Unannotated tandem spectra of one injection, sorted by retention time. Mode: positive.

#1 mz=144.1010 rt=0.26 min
60.950   124 / 100.980   55 / 101.047   87 / 101.975   72 / 119.987   99 / 128.071   194 / 129.080   74 / 144.101   999

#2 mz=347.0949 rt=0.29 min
185.045   121 / 188.917   48 / 347.094   999

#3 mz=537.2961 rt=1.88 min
249.159   112 / 265.124   108 / 283.133   120 / 301.141   162 / 311.127   999 / 312.129   255 / 329.137   668 / 330.142   150 / 491.288   203 / 492.287   60

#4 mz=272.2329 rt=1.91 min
83.085   40 / 100.111   999 / 101.117   27 / 139.086   25 / 209.164   333 / 210.167   44 / 227.175   517 / 228.179   93

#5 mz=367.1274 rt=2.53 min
145.017   274 / 163.026   130 / 189.044   377 / 207.053   391 / 233.068   803 / 251.082   269 / 259.088   76 / 277.095   612 / 321.121   999 / 322.125   117

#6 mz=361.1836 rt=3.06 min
194.117   54 / 361.182   999

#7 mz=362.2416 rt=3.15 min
362.241   999

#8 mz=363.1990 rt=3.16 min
362.242   259 / 363.199   999 / 363.242   59

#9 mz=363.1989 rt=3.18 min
362.242   938 / 363.199   999 / 363.244   270

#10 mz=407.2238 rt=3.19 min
405.208   765 / 407.225   999

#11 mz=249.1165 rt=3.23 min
100.990   374 / 145.016   983 / 161.064   540 / 163.027   668 / 183.077   315 / 189.043   968 / 205.091   312 / 207.053   689 / 227.103   405 / 233.069   999

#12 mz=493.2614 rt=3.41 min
133.085   93 / 293.138   87 / 493.264   999

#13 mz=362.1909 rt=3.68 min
89.060   337 / 100.988   137 / 133.085   234 / 145.016   163 / 161.068   136 / 163.025   155 / 177.112   152 / 207.052   134 / 233.077   132 / 362.190   999

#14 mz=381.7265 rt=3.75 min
89.061   999 / 133.085   797 / 177.111   799 / 189.043   276 / 196.081   220 / 233.069   556 / 251.077   278 / 277.093   260 / 321.119   334

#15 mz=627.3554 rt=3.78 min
478.994   11 / 624.036   123 / 625.036   27 / 627.355   999

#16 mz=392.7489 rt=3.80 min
73.027   116 / 89.059   999 / 102.068   156 / 133.086   882 / 144.076   120 / 177.111   280 / 259.961   79 / 391.196   101

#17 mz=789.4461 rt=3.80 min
89.058   9 / 133.083   14 / 789.447   999

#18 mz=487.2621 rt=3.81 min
349.184   65 / 361.184   55 / 393.212   66 / 405.211   51 / 437.236   81 / 481.262   54 / 484.255   125 / 484.755   124 / 485.259   60 / 487.261   999

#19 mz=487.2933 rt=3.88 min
87.046   35 / 89.059   241 / 133.085   170 / 134.090   49 / 177.110   68 / 450.244   999 / 450.746   483 / 451.249   112 / 451.751   46

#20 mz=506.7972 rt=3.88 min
89.058   999 / 133.084   576 / 177.111   498 / 349.180   399 / 393.216   617 / 437.233   396 / 449.231   423 / 450.237   387 / 481.266   410 / 493.258   559

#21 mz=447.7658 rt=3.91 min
73.027   110 / 89.059   999 / 90.062   234 / 102.069   204 / 133.086   696 / 177.113   486 / 218.097   129 / 233.065   127 / 287.146   153 / 425.219   177

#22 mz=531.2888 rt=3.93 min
133.086   45 / 177.109   34 / 393.210   46 / 437.232   57 / 481.261   44 / 525.285   30 / 528.283   171 / 528.783   68 / 529.288   41 / 531.289   999

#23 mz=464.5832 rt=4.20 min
87.044   175 / 89.058   736 / 133.084   999 / 145.084   179 / 177.113   362 / 349.182   167 / 393.209   252 / 405.208   188 / 437.233   244 / 449.236   198

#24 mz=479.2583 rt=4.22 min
89.058   187 / 133.086   225 / 189.044   108 / 233.069   142 / 361.183   97 / 405.206   131 / 437.238   123 / 449.235   169 / 477.253   420 / 479.257   999

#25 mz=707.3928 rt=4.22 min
89.060   45 / 133.084   77 / 177.112   36 / 525.290   29 / 569.316   29 / 613.340   20 / 704.385   43 / 704.886   44 / 705.390   23 / 707.393   999

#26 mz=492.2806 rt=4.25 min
89.060   999 / 133.085   538 / 166.089   221 / 177.111   453 / 233.070   267 / 393.210   254 / 405.212   306 / 437.240   234 / 449.240   371 / 481.259   404

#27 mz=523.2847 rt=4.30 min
89.060   73 / 133.085   112 / 177.112   68 / 405.207   59 / 437.233   47 / 481.267   85 / 493.262   69 / 521.279   257 / 521.613   186 / 523.284   999

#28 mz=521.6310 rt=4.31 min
87.045   145 / 89.059   849 / 133.085   999 / 177.112   702 / 393.206   234 / 405.210   180 / 437.235   306 / 449.237   201 / 481.259   440 / 493.261   175

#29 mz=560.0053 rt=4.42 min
89.060   94 / 124.079   45 / 133.084   141 / 215.127   999 / 216.131   92 / 259.152   117 / 303.181   102 / 347.200   44 / 523.301   41

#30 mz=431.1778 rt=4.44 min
124.937   137 / 185.115   33 / 287.063   125 / 288.065   14 / 431.178   999

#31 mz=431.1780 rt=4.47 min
124.937   166 / 142.946   6 / 185.115   46 / 287.063   133 / 288.070   10 / 431.178   999

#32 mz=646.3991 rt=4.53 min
89.058   76 / 133.086   166 / 177.110   159 / 215.127   999 / 216.130   93 / 259.158   143 / 303.180   124 / 644.014   186 / 644.356   96 / 644.609   197

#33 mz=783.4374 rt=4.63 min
215.125   13 / 783.435   999

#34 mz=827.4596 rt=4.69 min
215.131   26 / 216.126   39 / 825.427   25 / 827.463   999

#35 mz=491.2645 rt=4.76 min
174.079   58 / 215.127   339 / 220.935   67 / 383.215   53 / 491.263   999

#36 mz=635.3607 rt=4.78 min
89.059   31 / 133.084   20 / 199.130   41 / 215.127   84 / 632.359   45 / 633.392   70 / 635.362   999

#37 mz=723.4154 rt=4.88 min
89.058   62 / 121.074   31 / 133.087   39 / 177.114   32 / 181.121   35 / 199.133   149 / 215.128   135 / 720.391   34 / 723.416   999

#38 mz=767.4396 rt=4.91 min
121.075   40 / 133.087   68 / 199.132   203 / 200.134   30 / 215.127   151 / 767.438   999

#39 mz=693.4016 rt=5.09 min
213.148   49 / 690.387   35 / 691.404   47 / 693.404   999

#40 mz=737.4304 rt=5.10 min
89.058   61 / 133.084   59 / 177.110   48 / 199.133   214 / 213.146   127 / 734.436   66 / 735.419   78 / 737.428   999

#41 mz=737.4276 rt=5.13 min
213.146   98 / 301.206   33 / 351.197   30 / 735.428   50 / 737.426   999

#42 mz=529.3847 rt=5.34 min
123.117   434 / 140.142   841 / 141.146   116 / 212.162   89 / 342.262   407 / 343.267   96 / 482.384   589 / 483.393   130 / 484.362   85 / 529.386   999

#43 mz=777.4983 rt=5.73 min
133.086   20 / 323.259   77 / 324.262   29 / 745.938   17 / 774.467   37 / 775.480   38 / 777.497   999

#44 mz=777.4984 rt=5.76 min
89.061   17 / 90.977   16 / 133.085   16 / 323.258   122 / 324.255   29 / 774.482   66 / 775.475   128 / 777.498   999

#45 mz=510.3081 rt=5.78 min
139.113   51 / 261.218   47 / 279.229   58 / 323.258   187 / 507.303   47 / 508.285   90 / 510.307   999

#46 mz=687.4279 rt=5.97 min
125.094   47 / 177.113   48 / 185.155   89 / 288.936   50 / 321.243   57 / 656.372   51 / 684.394   65 / 687.428   999

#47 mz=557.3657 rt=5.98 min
89.057   39 / 215.089   55 / 259.112   70 / 554.333   193 / 554.843   99 / 555.349   999 / 557.365   363

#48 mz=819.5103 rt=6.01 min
133.086   49 / 158.963   35 / 323.255   44 / 767.372   32 / 788.464   54 / 816.467   31 / 817.394   34 / 817.469   45 / 819.507   999

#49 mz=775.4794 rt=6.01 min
321.242   42 / 323.252   60 / 324.260   59 / 772.467   68 / 773.449   43 / 775.482   999

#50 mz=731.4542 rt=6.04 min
133.086   50 / 321.245   42 / 323.256   122 / 324.254   37 / 343.139   40 / 731.455   999

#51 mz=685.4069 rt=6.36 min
133.084   97 / 263.238   64 / 307.262   143 / 320.251   85 / 321.251   52 / 437.237   70 / 591.320   52 / 641.710   71 / 683.395   65 / 685.404   999

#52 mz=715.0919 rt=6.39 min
133.085   106 / 307.262   371 / 437.239   61 / 525.286   68 / 670.730   74 / 671.055   97 / 671.395   91 / 713.093   107 / 713.446   94 / 715.089   999

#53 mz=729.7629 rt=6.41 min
133.084   65 / 307.260   515 / 308.268   130 / 685.749   116 / 686.406   83 / 728.089   81 / 729.762   999

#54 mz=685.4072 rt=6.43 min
133.082   60 / 307.263   195 / 318.245   56 / 371.162   54 / 648.408   50 / 673.902   54 / 682.901   58 / 683.409   48 / 683.722   68 / 685.408   999

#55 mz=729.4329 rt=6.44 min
89.058   69 / 90.976   41 / 133.087   65 / 262.920   44 / 307.256   62 / 393.205   49 / 685.409   39 / 693.939   40 / 729.434   999

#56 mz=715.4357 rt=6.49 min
89.058   33 / 133.084   40 / 307.264   143 / 308.266   30 / 581.309   18 / 690.071   15 / 690.405   31 / 712.424   29 / 713.422   30 / 715.434   999

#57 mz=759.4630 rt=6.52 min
89.059   15 / 133.084   42 / 307.263   126 / 308.266   21 / 693.426   13 / 693.918   11 / 694.422   14 / 756.451   17 / 757.449   14 / 759.460   999

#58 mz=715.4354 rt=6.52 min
89.059   17 / 133.086   34 / 307.262   143 / 308.267   40 / 318.238   14 / 690.075   33 / 690.415   22 / 712.421   21 / 712.928   18 / 715.434   999

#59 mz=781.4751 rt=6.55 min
89.058   14 / 133.085   44 / 307.262   154 / 308.268   27 / 318.239   16 / 715.430   25 / 715.933   24 / 778.465   25 / 779.470   17 / 781.473   999

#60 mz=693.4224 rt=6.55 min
133.085   44 / 307.264   168 / 318.242   34 / 646.046   34 / 690.075   165 / 690.410   274 / 690.746   167 / 691.078   82 / 691.415   35 / 693.420   999

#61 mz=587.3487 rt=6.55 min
89.060   55 / 133.086   59 / 306.210   40 / 307.264   161 / 318.241   437 / 319.244   62 / 543.321   41 / 569.318   52 / 585.346   46 / 587.346   999

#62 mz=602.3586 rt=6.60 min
81.071   104 / 89.061   173 / 133.085   104 / 177.111   148 / 213.183   325 / 226.957   94 / 262.921   181 / 307.264   189 / 525.286   136 / 602.360   999

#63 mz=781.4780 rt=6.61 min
89.060   27 / 128.953   20 / 133.084   30 / 200.951   21 / 307.263   127 / 371.160   28 / 715.939   50 / 778.468   34 / 779.450   28 / 781.482   999

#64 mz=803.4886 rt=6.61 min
133.084   59 / 213.184   42 / 226.950   37 / 307.263   157 / 371.162   43 / 737.452   39 / 800.495   36 / 800.977   43 / 801.479   60 / 803.490   999

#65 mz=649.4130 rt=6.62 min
320.878   18 / 646.407   21 / 646.742   18 / 647.049   32 / 647.375   61 / 649.414   999

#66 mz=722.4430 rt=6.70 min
89.058   12 / 144.077   10 / 199.132   13 / 307.262   91 / 308.269   16 / 467.203   15 / 656.405   19 / 657.408   17 / 719.446   10 / 722.441   999

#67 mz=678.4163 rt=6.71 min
89.060   14 / 133.084   9 / 144.077   11 / 307.264   80 / 308.266   13 / 612.377   18 / 612.880   11 / 621.365   8 / 621.879   9 / 678.415   999

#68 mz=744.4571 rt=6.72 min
200.952   37 / 307.263   115 / 343.220   68 / 344.224   50 / 678.420   190 / 678.919   131 / 679.420   50 / 742.425   45 / 744.455   999

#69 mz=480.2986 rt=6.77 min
95.083   72 / 133.085   102 / 140.065   75 / 307.263   225 / 308.264   94 / 309.277   71 / 480.298   999

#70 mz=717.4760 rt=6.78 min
714.437   7 / 717.476   999

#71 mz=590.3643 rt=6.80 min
246.227   8 / 307.262   46 / 308.268   16 / 524.317   13 / 524.828   8 / 573.351   11 / 586.400   15 / 587.401   199 / 588.407   55 / 590.363   999

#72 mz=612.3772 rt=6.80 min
95.084   13 / 133.087   13 / 200.957   14 / 307.264   56 / 308.264   23 / 546.330   13 / 546.832   15 / 609.367   20 / 610.356   17 / 612.377   999

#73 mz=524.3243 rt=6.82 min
144.077   23 / 194.934   22 / 307.262   78 / 522.820   22 / 524.323   999

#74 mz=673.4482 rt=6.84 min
89.058   7 / 158.962   8 / 227.200   65 / 228.205   11 / 350.819   7 / 607.362   8 / 670.417   15 / 671.421   7 / 673.449   999

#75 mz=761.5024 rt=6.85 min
140.068   13 / 226.953   21 / 308.266   17 / 629.402   12 / 695.928   14 / 758.784   14 / 758.953   12 / 759.406   14 / 759.479   15 / 761.502   999

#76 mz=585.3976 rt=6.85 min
89.059   47 / 133.085   79 / 177.109   61 / 227.201   999 / 228.204   188 / 582.346   35

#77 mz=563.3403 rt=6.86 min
89.058   9 / 133.085   8 / 227.200   135 / 228.203   25 / 377.214   6 / 497.297   6 / 563.340   999

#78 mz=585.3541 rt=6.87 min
89.059   11 / 133.083   10 / 227.201   146 / 228.205   21 / 333.186   8 / 497.306   12 / 519.315   88 / 519.814   38 / 520.315   12 / 585.354   999

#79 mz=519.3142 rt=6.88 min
89.060   8 / 133.086   7 / 227.200   187 / 228.204   30 / 516.309   5 / 519.314   999

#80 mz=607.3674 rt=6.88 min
200.953   67 / 227.200   55 / 475.289   55 / 497.300   141 / 497.804   55 / 519.313   50 / 519.816   48 / 541.330   229 / 541.833   130 / 607.367   999

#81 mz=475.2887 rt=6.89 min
89.059   14 / 133.086   16 / 227.200   361 / 228.203   53 / 472.281   8 / 472.782   7 / 475.288   999

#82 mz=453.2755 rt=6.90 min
89.059   28 / 95.085   9 / 133.085   18 / 174.072   10 / 196.085   12 / 227.201   454 / 228.203   75 / 450.266   15 / 450.767   14 / 453.274   999

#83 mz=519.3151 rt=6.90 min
89.061   11 / 227.201   192 / 228.205   29 / 377.217   5 / 420.228   6 / 453.274   33 / 453.774   23 / 454.275   7 / 517.372   10 / 519.314   999

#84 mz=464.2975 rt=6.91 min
89.059   41 / 109.100   22 / 133.085   20 / 227.200   999 / 228.204   153 / 233.072   20 / 333.189   53 / 377.216   21 / 431.259   27

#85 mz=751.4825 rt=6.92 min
227.200   7 / 751.484   999

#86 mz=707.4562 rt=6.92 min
227.200   5 / 707.457   999

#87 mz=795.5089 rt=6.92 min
227.201   7 / 795.509   999

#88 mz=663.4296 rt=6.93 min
663.431   999 / 663.774   14 / 663.865   9

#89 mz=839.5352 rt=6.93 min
227.200   11 / 228.205   6 / 663.432   6 / 707.458   30 / 708.459   8 / 839.535   999

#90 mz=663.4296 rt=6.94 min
463.253   5 / 663.430   999

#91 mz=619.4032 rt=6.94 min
419.226   6 / 619.404   999

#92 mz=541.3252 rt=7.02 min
200.953   111 / 227.203   53 / 330.197   55 / 539.342   71 / 541.324   999

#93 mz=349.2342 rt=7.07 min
349.180   153 / 349.234   999

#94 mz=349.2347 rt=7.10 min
349.182   252 / 349.235   999

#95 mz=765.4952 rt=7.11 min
307.262   130 / 765.497   999

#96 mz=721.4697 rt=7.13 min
226.956   23 / 719.418   19 / 721.471   999

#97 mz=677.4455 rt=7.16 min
200.952   117 / 307.264   72 / 336.926   35 / 675.418   47 / 677.445   999

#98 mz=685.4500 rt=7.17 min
80.947   24 / 216.925   39 / 226.950   28 / 227.200   35 / 683.397   34 / 685.450   999

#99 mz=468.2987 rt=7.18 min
468.300   999 / 468.798   667

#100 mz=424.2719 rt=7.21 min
324.328   127 / 424.272   999

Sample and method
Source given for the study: Marine Sediment
Acquired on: impact
Study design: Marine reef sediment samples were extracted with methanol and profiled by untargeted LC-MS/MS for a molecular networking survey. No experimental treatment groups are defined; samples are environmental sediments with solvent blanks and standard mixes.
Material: marine reef sediment
Method: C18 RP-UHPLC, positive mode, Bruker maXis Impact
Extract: 50% methanol
Project: SEED Sediment Samples Dec 2018
